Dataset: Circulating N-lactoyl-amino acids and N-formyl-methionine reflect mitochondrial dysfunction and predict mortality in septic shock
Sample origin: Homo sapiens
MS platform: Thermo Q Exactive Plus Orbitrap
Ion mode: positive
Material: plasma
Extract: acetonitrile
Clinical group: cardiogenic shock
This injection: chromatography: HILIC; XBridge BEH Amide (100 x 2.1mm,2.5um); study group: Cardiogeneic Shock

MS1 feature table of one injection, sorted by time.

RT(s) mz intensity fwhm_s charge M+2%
293 194.092 1.9e5 5 - -
293 98.035 1.7e5 13 - -
293 975.157 1.7e5 5 - -
293 234.027 1.6e5 6 - -
293 159.009 1.3e5 5 - -
293 219.146 1.3e5 5 - -
293 159.071 1.0e5 6 - -
295 114.055 1.4e6 4 - -
295 251.036 1.1e6 5 - -
295 773.077 8.2e5 6 - -
295 86.060 6.4e5 5 - -
295 108.011 5.9e5 7 - -
295 85.028 5.0e5 5 - -
295 167.049 5.0e5 7 - -
295 143.049 3.1e5 6 - -
295 104.082 2.4e5 6 - -
295 501.065 2.1e5 5 - -
295 127.019 2.1e5 7 - -
295 376.051 1.8e5 5 - -
296 523.048 7.8e5 5 - -
296 398.033 7.8e5 6 - -
296 132.066 7.4e5 6 - -
296 294.154 7.3e5 7 - -
296 300.175 5.6e5 6 - -
296 125.071 3.5e5 6 - -
296 420.015 2.5e5 8 - -
296 115.061 1.5e5 12 - -
296 153.066 1.1e5 26 - -
297 145.049 9.1e5 4 - -
297 316.136 6.1e5 5 - -
297 170.042 3.8e5 8 - -
297 180.102 3.6e5 6 - -
297 322.157 3.2e5 9 - -
297 350.236 3.0e5 5 - -
297 431.165 2.7e5 8 - -
297 185.960 2.3e5 10 - -
297 202.144 2.2e5 6 - -
297 295.000 1.5e5 14 - -
298 167.031 1.1e6 6 - -
298 102.091 6.3e5 9 - -
298 242.079 5.8e5 5 - -
298 141.065 5.2e5 5 - -
298 100.112 4.8e5 9 - -
298 363.212 4.5e5 7 - -
298 229.124 4.4e5 6 - -
298 321.202 4.1e5 5 - -
298 497.081 4.1e5 9 - -
298 307.222 2.7e5 5 - -
299 145.050 1.2e6 5 - -
299 377.109 7.1e5 14 - -
299 232.129 3.6e5 8 - -
299 519.063 2.5e5 5 - -
299 408.074 1.9e5 6 - -
299 104.992 1.8e5 9 - -
300 230.152 7.4e5 6 - -
300 251.136 6.5e5 6 - -
300 160.034 5.5e5 5 - -
300 196.023 5.1e5 7 - -
300 399.091 3.5e5 6 - -
300 168.064 2.8e5 5 - -
300 372.249 2.7e5 5 - -
300 76.076 2.1e5 10 - -
300 316.982 1.8e5 9 - -
300 143.118 1.8e5 12 - -
302 84.081 1.3e6 8 - -
302 169.986 1.3e6 10 - -
302 372.066 7.5e5 7 1 -
302 95.060 6.5e5 14 - -
302 160.037 6.5e5 5 - -
302 246.095 6.2e5 6 - -
302 254.111 4.9e5 9 - -
302 184.058 4.0e5 5 - -
302 307.065 3.5e5 5 - -
302 317.120 2.7e5 8 - -
302 193.059 2.7e5 5 - -
302 163.048 1.8e5 10 - -
302 171.072 7.5e4 12 - -
303 175.108 1.1e6 6 - -
303 158.092 1.1e6 5 - -
303 162.112 9.2e5 6 - -
303 140.068 9.2e5 7 - -
303 195.074 6.5e5 6 - -
303 234.085 6.0e5 5 - -
303 227.064 6.0e5 5 - -
303 433.237 5.9e5 6 - -
303 134.092 5.8e5 5 - -
303 189.087 5.1e5 5 - -
303 255.095 5.0e5 6 - -
303 224.113 3.6e5 20 - -
303 131.082 3.4e5 5 - -
303 359.124 3.3e5 8 - -
303 292.150 3.1e5 3 - -
303 329.207 3.1e5 10 - -
303 126.091 2.9e5 9 - -
303 291.105 2.7e5 5 - -
303 293.057 2.5e5 10 - -
303 98.060 2.3e5 8 - -
303 430.161 2.2e5 8 - -
303 221.042 1.8e5 6 - -
303 230.133 1.1e5 15 - -
303 303.192 8.6e4 7 - -
304 136.076 1.3e6 5 1 56
304 160.108 9.0e5 5 - -
304 395.156 7.7e5 13 - -
304 176.128 7.6e5 5 - -
304 145.097 5.4e5 6 - -
304 177.087 5.2e5 7 - -
304 124.043 4.1e5 5 - -
304 136.037 3.8e5 6 - -
304 251.037 2.4e5 5 - -
304 418.132 2.4e5 6 - -
304 150.000 1.7e5 14 - -
304 221.025 1.6e5 13 - -
304 386.156 1.1e5 8 - -
304 347.094 1.0e5 15 - -
304 477.213 1.0e5 22 - -
305 648.335 8.1e5 6 1 -
305 478.089 5.8e5 7 - -
305 178.053 5.7e5 6 - -
305 643.379 5.3e5 5 - -
305 108.048 4.4e5 6 - -
305 283.140 2.8e5 6 - -
305 98.035 2.6e5 10 - -
305 288.085 1.8e5 6 - -
305 187.071 1.6e5 6 - -
305 103.050 8.8e4 16 - -
306 165.055 1.3e6 13 1 -
306 174.124 1.3e6 6 - -
306 118.123 1.3e6 10 - -
306 333.177 9.7e5 6 - -
306 169.058 9.7e5 5 - -
306 174.087 8.7e5 15 - -
306 86.060 8.4e5 6 - -
306 117.068 7.8e5 7 - -
306 147.076 7.3e5 12 - -
306 271.075 5.4e5 12 - -
306 123.044 5.1e5 10 - -
306 277.062 5.0e5 5 - -
306 509.163 4.9e5 3 - -
306 438.096 3.6e5 6 - -
306 221.063 3.3e5 14 - -
306 504.207 3.0e5 6 - -
306 354.169 2.8e5 5 - -
306 119.049 2.7e5 12 - -
306 227.083 2.2e5 13 - -
306 273.058 2.1e5 5 - -
306 115.062 2.0e5 6 - -
306 359.135 2.0e5 8 - -
306 156.027 1.9e5 9 - -
306 456.106 1.7e5 10 - -
306 219.048 1.3e5 6 - -
306 192.087 1.3e5 14 - -
306 187.079 1.1e5 10 - -
306 318.060 9.8e4 8 - -
306 224.095 8.9e4 13 - -
306 195.121 8.7e4 21 - -
307 289.089 1.4e6 5 1 -
307 159.076 1.2e6 5 - -
307 256.069 6.1e5 5 - -
307 111.055 5.9e5 12 - -
307 243.095 4.8e5 5 - -
307 115.050 4.4e5 5 - -
307 142.063 4.3e5 6 - -
307 155.043 4.2e5 5 - -
307 399.126 4.2e5 6 - -
307 221.113 3.9e5 5 - -
307 178.086 3.4e5 5 - -
307 80.948 3.4e5 9 - -
307 115.087 2.9e5 6 - -
307 126.055 2.6e5 8 - -
307 203.139 2.4e5 6 - -
307 113.071 2.4e5 6 - -
307 626.353 2.4e5 5 - -
307 183.077 2.1e5 7 - -
307 331.129 1.8e5 13 - -
307 96.068 1.7e5 9 - -
307 160.061 1.6e5 8 - -
307 207.066 1.4e5 12 - -
307 305.083 1.4e5 10 - -
307 396.150 1.1e5 5 - -
307 194.102 9.2e4 19 - -
307 101.071 8.8e4 21 - -
307 99.067 7.2e4 12 - -
308 204.087 1.2e6 7 - -
308 133.061 7.2e5 5 - -
308 119.016 5.4e5 8 - -
308 150.077 4.7e5 6 - -
308 186.076 3.4e5 6 - -
308 205.137 3.3e5 10 - -
308 87.044 1.6e5 7 - -
308 179.043 1.4e5 6 - -
308 90.091 6.8e4 18 - -
310 175.071 1.4e6 5 - -
310 225.047 9.8e5 14 - -
310 89.042 9.2e5 8 - -
310 150.058 9.2e5 8 - -
310 158.045 9.0e5 5 - -
310 212.064 6.7e5 6 - -
310 161.092 6.6e5 6 - -
310 391.101 6.4e5 15 1 -
310 151.070 6.3e5 8 - -
310 203.045 6.1e5 7 - -
310 163.060 5.8e5 9 - -
310 156.077 5.5e5 15 - -
310 183.085 5.4e5 13 - -
310 81.045 4.8e5 6 - -
310 238.074 4.5e5 6 - -
310 332.134 3.9e5 6 - -
310 203.114 3.8e5 7 - -
310 328.139 3.7e5 5 - -
310 554.144 3.0e5 5 - -
310 205.097 2.6e5 12 - -
310 184.072 2.5e5 6 - -
310 174.957 2.4e5 7 - -
310 133.032 2.3e5 10 - -
310 160.025 2.2e5 7 - -
310 284.134 2.1e5 7 - -
310 109.029 2.0e5 10 - -
310 188.071 2.0e5 10 - -
310 185.104 1.9e5 7 - -
310 191.139 1.9e5 15 - -
310 172.072 1.9e5 7 - -
310 96.044 1.4e5 14 - -
310 194.048 1.4e5 6 - -
310 145.061 1.3e5 8 - -
310 210.073 1.3e5 12 - -
310 178.071 1.2e5 8 - -
310 99.044 1.1e5 9 - -
310 95.049 9.6e4 14 - -
310 224.043 8.4e4 5 - -
310 82.065 7.8e4 8 - -
311 162.076 8.2e5 13 - -
311 184.133 6.2e5 7 - -
311 317.056 5.9e5 14 - -
311 97.028 5.4e5 8 - -
311 130.050 5.3e5 15 - -
311 269.074 5.3e5 5 - -
311 202.071 5.2e5 6 1 -
311 127.039 5.0e5 10 - -
311 168.096 4.9e5 12 - -
311 120.081 4.5e5 12 - -
311 102.045 4.2e5 6 - -
311 144.982 3.3e5 14 - -
311 169.080 3.2e5 8 - -
311 144.066 2.8e5 13 - -
311 111.020 2.4e5 7 - -
311 479.202 2.3e5 7 - -
311 365.105 2.1e5 6 - -
311 133.059 2.0e5 8 - -
311 273.108 1.8e5 5 - -
311 203.038 1.8e5 13 - -
311 83.060 1.8e5 35 - -
311 371.125 1.7e5 7 - -
311 139.988 1.7e5 9 - -
311 169.061 1.6e5 13 - -
311 291.119 1.5e5 7 - -
311 163.035 1.5e5 6 - -
311 150.086 1.5e5 7 - -
311 195.038 1.2e5 5 - -
311 315.082 1.1e5 5 - -
311 112.018 1.1e5 5 - -
311 215.983 1.0e5 6 - -
311 214.119 8.9e4 8 - -
311 156.991 8.8e4 7 - -
312 203.043 6.4e5 13 - -
312 281.113 5.1e5 5 - -
312 74.060 3.5e5 8 - -
312 396.126 2.1e5 13 - -
312 88.039 1.9e5 8 - -
312 339.038 1.9e5 10 - -
312 301.118 1.9e5 7 - -
312 254.088 1.7e5 8 - -
312 224.059 1.4e5 5 - -
312 105.068 1.1e5 5 - -
312 402.145 8.8e4 9 - -
312 201.160 7.8e4 8 - -
312 192.069 7.7e4 5 - -
312 133.097 6.9e4 13 - -
313 120.066 1.2e6 7 - -
313 397.122 8.6e5 14 - -
313 194.118 5.7e5 26 - -
313 431.166 2.2e5 5 - -
313 285.116 2.1e5 6 - -
313 165.058 2.0e5 5 - -
313 218.139 1.9e5 6 - -
313 390.139 1.9e5 12 - -
313 228.084 1.8e5 3 - -
313 203.103 1.6e5 14 - -
313 249.085 1.6e5 13 - -
313 76.039 1.5e5 5 - -
313 529.141 9.3e4 13 - -
313 232.118 8.9e4 7 - -
313 258.119 8.6e4 7 - -
313 128.107 8.4e4 26 - -
313 122.071 5.3e4 12 - -
314 164.092 1.2e6 5 - -
314 343.064 1.2e6 5 - -
314 142.086 9.3e5 6 - -
314 189.123 5.5e5 6 - -
314 191.103 5.1e5 5 - -
314 212.999 4.3e5 3 - -
314 240.061 4.3e5 5 - -
314 283.140 4.1e5 5 - -
314 307.026 2.1e5 11 - -
314 244.093 1.4e5 6 - -
314 112.051 1.4e5 7 - -
314 180.102 1.1e5 8 - -
314 265.105 8.3e4 8 - -
314 124.039 6.0e4 14 - -
314 73.076 5.7e4 13 - -
315 396.108 1.3e6 4 - -
315 128.071 1.2e6 7 - -
315 302.121 1.1e6 6 - -
315 205.119 7.7e5 7 - -
315 413.141 6.8e5 5 - -
315 202.082 6.3e5 5 - -
315 161.082 3.9e5 4 - -
315 190.107 3.3e5 9 - -
315 161.038 2.9e5 5 - -
315 188.092 2.7e5 15 - -
315 287.070 2.4e5 7 - -
315 271.092 2.4e5 6 - -
315 321.081 1.6e5 6 - -
315 208.118 1.2e5 6 - -
315 349.150 9.8e4 5 - -
315 174.076 7.3e4 7 - -
317 334.140 4.0e5 6 - -
317 285.156 3.3e5 5 - -
317 147.113 3.2e5 11 - -
317 258.109 2.3e5 5 - -
317 110.071 2.3e5 8 - -
317 262.128 2.1e5 5 - -
317 162.104 1.4e5 6 - -
317 265.031 1.2e5 13 - -
317 172.097 6.7e4 12 - -
318 337.064 7.7e5 6 - -
318 210.062 6.2e5 6 - -
318 170.033 3.4e5 5 - -
318 227.103 3.3e5 5 - -
318 246.158 1.8e5 5 - -
318 149.023 1.7e5 44 - -
318 227.139 1.7e5 7 - -
318 196.097 1.6e5 6 - -
318 152.009 1.3e5 5 - -
318 241.130 1.0e5 6 - -
318 228.106 9.3e4 13 - -
318 304.158 9.2e4 7 - -
318 74.024 7.9e4 6 - -
318 314.146 7.0e4 12 - -
319 102.055 7.3e5 7 - -
319 173.056 2.0e5 5 - -
319 228.098 1.4e5 5 - -
319 230.139 1.1e5 7 - -
319 255.145 7.3e4 6 - -
319 97.040 7.3e4 12 - -
320 114.092 1.4e6 9 1 -
320 88.076 6.9e5 13 - -
320 100.076 6.4e5 36 1 -
320 263.074 6.4e5 5 - -
320 322.103 6.1e5 5 - -
320 215.139 6.0e5 20 1 -
320 93.065 5.2e5 6 - -
320 531.182 5.0e5 5 - -
320 161.092 4.6e5 6 - -
320 205.068 4.4e5 4 - -
320 159.077 3.3e5 6 - -
320 208.069 3.1e5 5 - -
320 176.092 3.0e5 5 - -
320 244.079 2.8e5 5 - -
320 321.116 2.6e5 7 - -
320 216.087 2.2e5 5 - -
320 85.040 2.1e5 112 - -
320 359.046 2.0e5 7 - -
320 250.099 1.8e5 5 - -
320 267.120 1.7e5 4 - -
320 226.155 1.7e5 5 - -
320 255.107 1.7e5 5 - -
320 187.144 1.6e5 12 - -
320 272.134 1.6e5 8 - -
320 170.093 1.4e5 19 - -
320 208.100 1.2e5 7 - -
320 178.107 8.8e4 5 - -
320 527.074 7.6e4 7 - -
320 318.060 7.0e4 5 - -
320 231.088 6.0e4 7 - -
321 319.100 5.5e5 5 - -
321 213.000 5.3e5 4 - -
321 144.077 5.3e5 5 - -
321 160.108 3.1e5 6 - -
321 381.028 3.0e5 4 - -
321 75.055 2.4e5 13 - -
321 378.139 2.0e5 5 - -
321 202.069 1.9e5 4 - -
321 76.076 1.2e5 8 - -
323 105.074 1.3e6 5 - -
323 104.107 9.1e5 11 - -
323 245.107 8.1e5 4 - -
323 230.175 6.7e5 5 - -
323 228.974 6.2e5 5 - -
323 200.128 5.5e5 5 - -
